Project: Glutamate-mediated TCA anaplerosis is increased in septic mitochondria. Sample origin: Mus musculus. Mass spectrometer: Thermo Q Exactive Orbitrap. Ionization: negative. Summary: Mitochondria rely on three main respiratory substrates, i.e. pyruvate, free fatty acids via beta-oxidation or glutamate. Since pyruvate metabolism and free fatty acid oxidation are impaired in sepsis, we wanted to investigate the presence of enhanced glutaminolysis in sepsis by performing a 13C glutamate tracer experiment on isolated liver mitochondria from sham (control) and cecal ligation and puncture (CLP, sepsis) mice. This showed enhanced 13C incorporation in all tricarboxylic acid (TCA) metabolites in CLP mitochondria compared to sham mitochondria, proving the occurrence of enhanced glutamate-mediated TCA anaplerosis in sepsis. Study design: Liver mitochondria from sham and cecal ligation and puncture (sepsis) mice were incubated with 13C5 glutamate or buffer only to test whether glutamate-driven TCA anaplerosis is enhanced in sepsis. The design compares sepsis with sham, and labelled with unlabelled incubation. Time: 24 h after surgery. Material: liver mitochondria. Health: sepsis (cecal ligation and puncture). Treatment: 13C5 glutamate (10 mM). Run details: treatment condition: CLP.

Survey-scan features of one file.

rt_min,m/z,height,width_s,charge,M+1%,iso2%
29.41,302.234,2.3e6,5,1,16,-
29.42,265.158,6.0e5,5,-,-,-
29.43,185.155,6.8e5,10,1,15,-
29.43,501.302,2.9e5,5,1,28,-
29.43,356.191,2.2e5,5,-,-,-
29.45,515.306,2.1e5,5,-,-,-
29.46,415.319,2.0e5,8,-,-,-
29.47,479.387,3.5e5,8,1,34,-
29.47,299.235,3.4e5,9,1,19,-
29.48,142.124,8.8e5,8,-,-,-
29.48,415.355,5.2e5,10,-,-,-
29.49,346.261,8.9e5,6,1,18,-
29.50,269.213,2.7e6,9,1,15,-
29.50,309.154,7.5e5,19,1,18,-
29.50,429.371,4.0e5,7,1,28,-
29.53,372.255,3.8e5,6,1,21,-
29.54,110.976,4.9e6,27,-,-,-
29.54,247.171,7.5e5,7,1,14,-
29.54,379.157,6.7e5,9,1,20,-
29.54,212.166,6.5e5,13,-,-,-
29.54,653.469,5.4e5,5,1,38,-
29.54,515.419,5.2e5,7,1,30,-
29.54,393.282,4.8e5,6,1,18,-
29.54,183.012,3.6e5,9,-,-,-
29.54,392.288,2.6e5,6,1,26,34
29.54,344.245,2.5e5,13,-,-,-
29.55,315.255,1.7e6,6,1,19,-
29.55,418.305,6.7e5,6,1,23,-
29.55,313.239,5.8e5,7,1,22,-
29.55,459.356,2.2e5,6,-,-,-
29.55,401.315,2.2e5,7,-,-,-
29.55,582.461,2.1e5,6,1,29,-
29.56,355.309,4.4e6,6,1,20,-
29.57,302.234,5.7e5,6,1,17,-
29.57,297.163,3.8e5,8,-,-,-
29.58,371.293,2.2e5,22,-,-,-
29.59,197.155,1.8e6,10,1,13,-
29.59,313.182,1.9e5,6,-,-,-
29.60,311.224,6.8e5,6,1,21,-
29.60,333.256,3.8e5,6,-,-,-
